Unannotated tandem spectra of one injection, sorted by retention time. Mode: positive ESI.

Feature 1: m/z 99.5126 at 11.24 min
mass/charge	Rel. Int.
99.5125	100
98.0102	26
97.0094	84
95.5099	11
88.0073	14

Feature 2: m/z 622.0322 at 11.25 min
mass/charge	Rel. Int.
622.0275	100
619.3663	8
606.4201	5
590.1862	3
567.3918	3
540.8760	3
540.0032	11
455.9899	7
332.9422	4
331.9583	5
269.9490	4
245.9366	5
243.9339	3
233.1649	4
186.9602	3
175.1339	3
87.0436	8
85.0314	5

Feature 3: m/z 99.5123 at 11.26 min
mass/charge	Rel. Int.
98.0067	15
97.0280	20
97.0080	100
88.0028	13
77.9335	8

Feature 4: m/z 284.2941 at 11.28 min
mass/charge	Rel. Int.
284.2964	100
279.9044	52
269.9231	6
261.8956	34
261.8631	10
259.9042	6
241.8894	8
241.2724	10
230.8763	8
211.8895	6
210.8848	21
210.2089	7
156.1120	11
140.1073	7
134.9768	6
118.9660	6
111.1204	7
89.0608	6

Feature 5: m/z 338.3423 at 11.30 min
mass/charge	Rel. Int.
338.3406	100
329.2776	9
321.3167	14
303.3086	9
264.2730	9
254.2843	7
247.2384	6
198.1821	11
184.0721	15
170.1666	6
143.0621	7
135.1199	8
127.1506	9
112.1227	6
109.1022	11
100.0761	10
99.0673	6
83.0864	8

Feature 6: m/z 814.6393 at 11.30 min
mass/charge	Rel. Int.
814.6299	13
812.5405	3
811.5941	4
810.5940	5
792.5405	2
749.9656	1
631.5458	2
627.5479	2
605.5730	1
265.2603	1
209.0119	1
185.0757	7
184.0733	100
154.0364	2
146.9819	2
126.0566	1
125.0000	2
104.1027	2

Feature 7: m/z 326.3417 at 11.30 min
mass/charge	Rel. Int.
326.3444	100
302.9193	15
295.8625	11
285.3279	12
283.2630	9
279.9043	19
263.8745	12
261.8921	14
258.9036	10
251.9062	17
243.8868	31
236.8923	9
235.9120	20
233.9052	16
217.9084	10
212.8852	9
184.0697	12
112.1219	8

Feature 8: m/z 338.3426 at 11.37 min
mass/charge	Rel. Int.
338.3415	100
336.2171	5
321.3108	9
303.2975	8
298.9796	5
298.3134	9
296.8388	5
264.2658	7
254.2757	5
229.0169	5
228.2285	5
184.0693	9
167.1485	6
114.0901	6
111.1146	11
97.1019	5
95.0844	7
83.0765	6

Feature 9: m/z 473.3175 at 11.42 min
mass/charge	Rel. Int.
473.3168	75
471.3287	10
471.2890	3
457.0252	2
418.2567	12
417.2571	45
417.2002	4
363.1847	2
362.1966	14
361.1945	100
361.1548	9
306.1298	4
305.1300	37
250.0729	3
249.0679	52
249.0392	3
173.0367	3
159.1167	2

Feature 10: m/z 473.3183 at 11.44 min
mass/charge	Rel. Int.
473.3211	98
471.3283	8
419.2636	3
418.2542	14
417.2585	51
417.2120	6
417.1507	2
363.1955	4
363.1700	2
362.1962	28
361.2578	2
361.1945	100
361.1146	3
306.1337	4
305.1330	43
302.8181	2
250.0720	6
249.0684	46

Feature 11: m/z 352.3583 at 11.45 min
mass/charge	Rel. Int.
352.3570	100
350.3376	3
309.8959	4
297.1205	4
296.7401	4
279.1201	3
268.1092	3
264.2684	4
206.8720	5
184.0748	3
100.0745	6
85.1010	6

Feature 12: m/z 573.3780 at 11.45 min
mass/charge	Rel. Int.
560.6274	6
537.4921	7
529.1552	9
502.6650	6
476.8372	9
404.4209	9
383.7300	8
368.9703	7
360.7841	6
273.2201	10
246.8391	6
232.9171	7
206.1446	8
197.0175	5
195.1463	9
173.1344	5
102.0764	8
101.0708	100

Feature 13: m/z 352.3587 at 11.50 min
mass/charge	Rel. Int.
352.3555	100
338.8206	5
331.8535	6
331.2961	5
311.8723	6
308.9029	7
306.8937	5
287.8133	6
285.9556	5
282.3170	5
271.2088	6
268.1184	6
264.2670	4
236.9845	7
236.9539	5
184.0761	24
156.9380	7
105.0691	8

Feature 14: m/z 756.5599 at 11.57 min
mass/charge	Rel. Int.
756.5604	100
755.0463	1
754.7570	1
754.5269	2
754.0460	1
738.5248	1
713.6230	1
709.5385	1
706.5421	1
684.5169	1
617.5721	1
595.5837	1
552.4908	1
512.3162	2
385.2561	1
318.1457	1
273.1955	1
184.0744	15

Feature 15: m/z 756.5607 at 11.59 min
mass/charge	Rel. Int.
756.5599	100
754.5263	1
718.4796	1
669.4299	1
620.6461	1
595.5023	1
583.3446	1
577.5205	1
576.5046	1
554.5333	1
503.3501	1
502.3382	2
448.3120	1
380.7767	1
285.2322	1
184.0743	12
157.1241	1
81.0296	1

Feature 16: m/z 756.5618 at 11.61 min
mass/charge	Rel. Int.
756.5594	100
754.5549	1
754.0521	1
753.5530	1
751.5938	1
685.4157	1
677.7430	1
503.3359	1
503.2511	1
502.3363	1
483.8139	1
405.7528	1
358.9922	1
340.2967	1
284.8286	1
185.0774	1
184.0726	10
168.0697	1

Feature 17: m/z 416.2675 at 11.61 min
mass/charge	Rel. Int.
406.2619	17
405.7567	47
405.2622	18
404.7603	100
396.7512	44
396.2573	41
395.9711	12
395.7547	79
395.7118	13
394.2574	20
325.1247	10
316.2428	9
270.2709	12
224.1039	10
184.0707	13
165.0198	10
146.0581	11
86.0940	11

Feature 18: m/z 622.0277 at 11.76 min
mass/charge	Rel. Int.
622.0302	100
620.3698	13
619.4217	11
619.3737	21
605.6901	7
540.0199	11
507.3659	7
393.9742	12
356.9520	6
351.9636	9
331.9591	8
291.9465	10
267.7338	7
245.9351	10
242.8494	9
207.9528	8
139.9485	8
117.0904	9

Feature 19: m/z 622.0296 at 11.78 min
mass/charge	Rel. Int.
622.0261	100
620.3755	9
619.3719	18
618.9249	5
618.4077	12
618.3204	5
611.3886	5
558.0204	8
546.6533	4
411.9791	4
395.9626	5
329.9534	5
309.9556	4
308.9586	6
274.9357	7
208.9117	4
190.9011	6
110.9971	4

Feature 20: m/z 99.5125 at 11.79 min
mass/charge	Rel. Int.
98.0053	44
97.0109	100
88.0032	62

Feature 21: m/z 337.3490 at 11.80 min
mass/charge	Rel. Int.
337.3444	100
303.1508	4
267.2799	6
246.8942	4
233.8932	5
196.8723	5
195.1183	3
182.8722	4
177.0566	5
176.2293	5
137.0927	3
125.9755	3
110.1047	5
109.1042	6
99.1139	4
95.0867	4
88.0806	3
81.0681	7

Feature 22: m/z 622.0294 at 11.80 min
mass/charge	Rel. Int.
622.0297	100
620.3834	7
619.3743	15
618.9080	5
618.4968	7
573.1807	5
540.0104	7
480.3546	4
477.1624	5
476.0008	8
413.9716	5
392.0667	6
297.1651	4
288.0123	4
245.9353	5
222.8598	4
171.0663	7
125.9908	8

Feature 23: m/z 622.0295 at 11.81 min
mass/charge	Rel. Int.
622.0275	100
620.3734	12
619.3654	22
618.4099	5
599.0235	4
540.0070	8
537.6575	7
515.3149	4
455.9843	8
411.9741	4
384.0108	4
309.9569	5
302.1896	6
287.9445	7
247.9370	3
242.9351	4
187.9741	4
185.0278	4

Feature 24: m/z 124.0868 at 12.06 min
mass/charge	Rel. Int.
124.0863	100
120.9385	3

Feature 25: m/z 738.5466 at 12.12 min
mass/charge	Rel. Int.
738.5493	100
736.4725	3
736.3642	1
735.5768	3
735.4443	3
734.5551	2
599.4899	4
598.4958	9
597.4910	24
484.3285	2
311.2557	5
203.1265	1
186.0806	2
184.0744	11
164.0105	1
124.9955	1
117.0899	3
87.0433	5

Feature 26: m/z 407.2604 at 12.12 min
mass/charge	Rel. Int.
407.2600	18
396.7454	18
396.2526	17
395.7484	38
388.2684	22
387.7566	27
387.2536	51
386.8175	13
386.7448	100
380.7464	15
360.2371	12
264.2682	35
238.0208	12
233.1016	13
184.0768	31
179.0348	12
130.9994	11
97.0282	28

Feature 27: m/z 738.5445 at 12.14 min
mass/charge	Rel. Int.
738.5493	100
735.5673	5
735.4637	4
734.5598	2
599.4944	2
598.4880	13
597.4875	29
576.5024	2
484.3208	4
312.2635	2
311.2580	6
280.2655	2
186.0787	2
185.0769	3
184.0735	14
135.1167	2
117.0903	3
87.0455	2

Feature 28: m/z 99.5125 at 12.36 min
mass/charge	Rel. Int.
98.0114	45
97.0079	93
88.0031	100
78.9983	55

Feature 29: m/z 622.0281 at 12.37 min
mass/charge	Rel. Int.
622.0303	100
620.3823	8
619.3599	37
573.3567	12
559.3589	5
540.0164	6
475.9926	6
449.1096	5
343.1929	7
291.9403	7
269.9368	13
248.9028	5
233.1783	7
190.9055	5
182.9741	6
168.9696	6
114.0321	5
99.0793	9

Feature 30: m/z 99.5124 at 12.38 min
mass/charge	Rel. Int.
98.0058	80
97.0116	60
88.0032	100
78.9982	64

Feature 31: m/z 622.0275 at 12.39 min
mass/charge	Rel. Int.
622.0306	100
620.3804	11
620.2985	5
619.3697	52
603.7972	7
599.5795	5
515.4897	5
477.9971	5
427.1414	6
407.1920	6
373.9670	7
357.2056	5
290.0093	5
246.9268	6
243.9408	7
222.1618	5
175.1359	5
147.1041	5

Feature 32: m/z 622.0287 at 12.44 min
mass/charge	Rel. Int.
622.0295	100
620.3699	8
620.0781	3
619.3676	29
558.0184	5
540.0067	7
506.3345	3
475.9850	3
425.1064	4
415.9646	3
327.9569	3
322.2834	4
312.9368	4
284.8204	4
279.1593	5
268.9255	4
247.9340	5
190.9025	9

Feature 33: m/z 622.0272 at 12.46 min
mass/charge	Rel. Int.
622.0272	100
620.4487	4
620.3670	15
619.3723	42
619.2884	4
614.7655	4
573.3595	6
540.0043	8
495.9979	3
467.3309	4
453.1132	4
451.8484	4
268.9943	5
258.1649	4
236.9795	4
190.8887	3
161.0120	4
76.9115	3

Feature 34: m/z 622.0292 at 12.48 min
mass/charge	Rel. Int.
622.0266	100
620.3607	17
619.3710	42
579.9779	5
561.3590	5
543.3954	5
540.0051	7
478.9741	6
455.9948	6
452.7318	7
413.9727	8
413.8674	6
395.9803	6
331.9557	6
290.9299	7
255.1476	5
175.9761	6
162.0940	5

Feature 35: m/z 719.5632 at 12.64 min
mass/charge	Rel. Int.
719.5688	27
578.5247	10
577.5191	28
577.1086	2
361.2705	2
351.2452	2
293.2004	3
267.2685	2
235.1558	2
215.1627	2
200.1181	3
185.0752	7
184.0733	100
175.1328	3
157.1217	6
104.1073	3
99.0857	3
87.0429	4

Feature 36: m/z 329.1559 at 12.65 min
mass/charge	Rel. Int.
329.1560	100
327.3490	25
327.2750	12
327.1297	13
304.9418	12
302.1067	12
281.9053	56
281.8754	16
280.9110	16
265.8887	12
264.8923	21
263.8901	36
262.8945	16
238.2610	12
233.8643	13
218.9034	11
211.8829	13
162.9111	20

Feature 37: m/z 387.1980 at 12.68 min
mass/charge	Rel. Int.
387.1992	100
385.2923	24
385.2502	45
377.7224	9
354.7819	10
341.1841	17
330.1910	10
319.0383	10
307.9485	9
283.1570	14
264.2587	9
250.1107	12
221.0072	10
184.8857	19
162.8965	9
150.9337	9
119.9548	11
80.9469	9

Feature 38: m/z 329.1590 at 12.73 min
mass/charge	Rel. Int.
329.1605	100
327.3958	12
327.3492	8
304.9462	14
286.9030	16
283.9025	11
283.1413	13
281.8994	20
263.8900	28
260.9471	8
253.9618	7
244.8678	8
234.9007	14
216.9237	7
190.9725	6
168.9975	8
118.9511	6
117.9596	8

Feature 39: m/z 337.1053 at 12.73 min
mass/charge	Rel. Int.
337.1074	100
329.8956	7
319.2784	5
318.2716	7
310.2002	19
272.8833	9
247.0111	8
233.2273	8
218.8614	8
213.9489	7
202.1668	11
200.9813	9
199.1263	12
185.8870	6
184.8826	8
182.8883	10
177.0382	8
123.1204	9

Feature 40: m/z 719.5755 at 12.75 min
mass/charge	Rel. Int.
719.5665	33
669.0375	4
578.5375	4
577.5218	14
364.2640	6
360.2639	3
359.2603	4
359.2358	4
254.9798	3
229.1367	5
206.1432	4
185.0757	8
184.0736	100
149.1397	4
133.1102	4
117.0702	3
87.0457	5
86.0957	4

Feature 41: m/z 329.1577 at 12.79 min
mass/charge	Rel. Int.
329.1606	100
327.3387	11
327.1674	15
314.6875	15
300.8337	16
284.8086	15
265.8916	18
263.8940	84
261.7308	23
245.9477	11
236.9006	11
235.8949	15
233.9040	15
230.8920	13
213.8784	10
212.8816	21
158.9584	11
116.9726	11

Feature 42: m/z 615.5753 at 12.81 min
mass/charge	Rel. Int.
615.5795	100
614.0514	3
613.3992	3
613.1446	2
612.9063	4
612.4038	6
582.8884	2
515.3150	2
432.9771	2
430.0394	2
402.8353	2
274.0717	2
264.2637	2
239.1066	2
157.9933	2
157.1263	2
115.9611	2
87.0411	2

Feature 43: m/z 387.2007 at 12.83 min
mass/charge	Rel. Int.
387.2017	100
385.3382	4
385.2523	31
385.1976	4
382.8309	4
379.8325	6
353.2678	6
346.0034	4
341.1931	4
329.8044	3
252.8733	4
208.9525	5
203.0137	7
190.8953	4
184.8894	4
162.9018	4
115.9646	4
80.9480	5

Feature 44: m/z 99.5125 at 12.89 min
mass/charge	Rel. Int.
99.5102	100
98.0102	50
97.0061	40

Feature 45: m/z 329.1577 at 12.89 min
mass/charge	Rel. Int.
329.1567	100
327.3353	12
287.9147	13
287.8625	15
286.9880	12
285.8938	18
283.1543	20
281.9023	15
265.8922	18
264.9021	12
263.8905	18
245.8858	28
239.8796	12
235.8937	10
222.8650	24
194.8659	13
145.0473	11
80.9488	12

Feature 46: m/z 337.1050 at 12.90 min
mass/charge	Rel. Int.
337.1066	100
335.3082	7
335.1830	5
298.9246	8
296.3442	10
270.2344	8
249.0957	9
248.8749	7
246.9263	8
226.2095	8
217.0815	7
203.8786	9
197.0977	9
166.9673	16
139.9689	7
100.1116	10

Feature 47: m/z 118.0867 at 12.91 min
mass/charge	Rel. Int.
118.1220	7
118.0862	100
117.9753	14
117.9631	10
117.9421	2
116.9745	6

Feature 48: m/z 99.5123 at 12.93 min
mass/charge	Rel. Int.
99.5107	88
97.5253	22
97.0102	100
89.0025	27
88.0052	82

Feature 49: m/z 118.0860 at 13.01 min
mass/charge	Rel. Int.
118.0861	100
76.9326	10

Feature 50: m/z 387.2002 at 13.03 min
mass/charge	Rel. Int.
387.2019	100
385.3321	13
385.2590	54
363.8206	7
359.8001	10
341.1884	12
333.8221	8
325.2009	15
313.9152	7
302.8156	9
283.1524	9
250.0090	8
200.0327	8
159.0550	10
145.9463	7
121.0993	10
117.9792	10
87.0483	12

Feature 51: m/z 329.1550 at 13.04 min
mass/charge	Rel. Int.
329.1591	100
302.8117	11
295.6739	12
286.8960	12
284.8141	13
283.1624	11
281.9064	19
267.8898	13
263.8919	54
262.9014	11
253.9055	19
245.8773	26
244.8927	14
235.9024	17
222.8612	11
218.0407	12
190.9051	13
149.0593	12

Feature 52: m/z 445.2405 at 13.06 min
mass/charge	Rel. Int.
445.2377	100
443.3361	82
443.2873	15
404.9137	10
402.7324	10
395.7560	9
385.1525	10
359.2048	22
341.1945	10
278.8159	11
271.1362	12
198.9306	9
190.9062	12
173.0062	9
140.9585	10
140.0671	11
90.9801	12
80.9509	25

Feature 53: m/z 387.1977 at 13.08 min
mass/charge	Rel. Int.
387.2023	100
385.2946	47
385.2600	69
385.2015	12
384.7296	9
371.1453	7
363.8036	9
341.1885	10
339.3477	16
326.9815	7
322.2502	7
299.0495	10
283.1563	8
217.0916	7
149.0248	8
117.9875	9
86.0944	8
77.0053	9

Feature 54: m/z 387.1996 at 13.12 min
mass/charge	Rel. Int.
387.1987	100
385.2992	15
385.2507	34
371.2654	9
355.8413	11
341.1940	22
339.3404	11
331.2295	16
321.0110	8
308.2235	8
302.8251	11
289.2549	8
279.2220	11
218.9170	9
162.9047	8
129.9710	12
99.0401	8
80.9466	18

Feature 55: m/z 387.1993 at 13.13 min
mass/charge	Rel. Int.
387.2001	100
385.2565	45
379.8260	4
359.7550	4
357.7335	10
342.1874	5
341.2012	6
341.1488	2
330.7993	4
329.1591	5
327.0052	5
325.2632	4
308.0725	9
220.8684	4
218.9234	5
190.9005	5
149.0971	5
83.0852	5

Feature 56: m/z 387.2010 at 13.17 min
mass/charge	Rel. Int.
387.2005	100
385.3334	8
385.2935	25
385.2567	37
385.1814	10
384.9348	8
341.1935	7
338.7671	9
281.9718	6
240.0518	11
216.9306	6
207.1020	10
195.0750	9
184.8923	19
179.9798	8
132.0369	7
124.1176	8
80.9489	7

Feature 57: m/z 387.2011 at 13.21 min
mass/charge	Rel. Int.
387.1991	100
385.3779	5
385.3449	10
385.2928	13
385.2494	44
379.8186	8
367.0154	9
362.8255	5
351.7758	6
339.3416	9
329.1579	4
311.0686	6
256.9561	5
185.1286	4
133.9771	7
117.9710	4
97.1173	7
80.9506	6

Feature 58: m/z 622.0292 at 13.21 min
mass/charge	Rel. Int.
622.0325	100
620.4514	6
620.4150	7
620.3646	26
619.3671	51
619.0768	5
573.3566	5
485.3661	5
391.9780	5
304.2269	5
289.9399	6
286.8148	5
282.8385	5
267.9415	10
267.1801	14
244.1620	5
228.8238	7
228.1488	5

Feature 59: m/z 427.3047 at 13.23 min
mass/charge	Rel. Int.
427.3011	100
425.4693	8
425.2197	9
407.4220	7
391.7935	7
369.1425	8
355.7669	7
339.1737	8
256.8243	7
244.8381	8
235.1481	7
227.9529	8
225.1645	11
206.9848	9
190.9695	7
188.9088	7
185.1568	7
90.9772	16

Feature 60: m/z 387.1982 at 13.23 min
mass/charge	Rel. Int.
387.1947	100
385.2982	13
385.2601	29
375.7485	8
372.3939	9
363.7861	5
341.1943	10
283.0162	6
254.9901	6
250.1532	7
227.0838	5
225.0425	5
216.9190	5
184.8843	10
180.8786	5
140.0697	7
81.0685	6
80.9501	9

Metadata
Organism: Mus musculus
MS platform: maXis
Material: fetal intestine
Dataset: CalTech murine model autism study
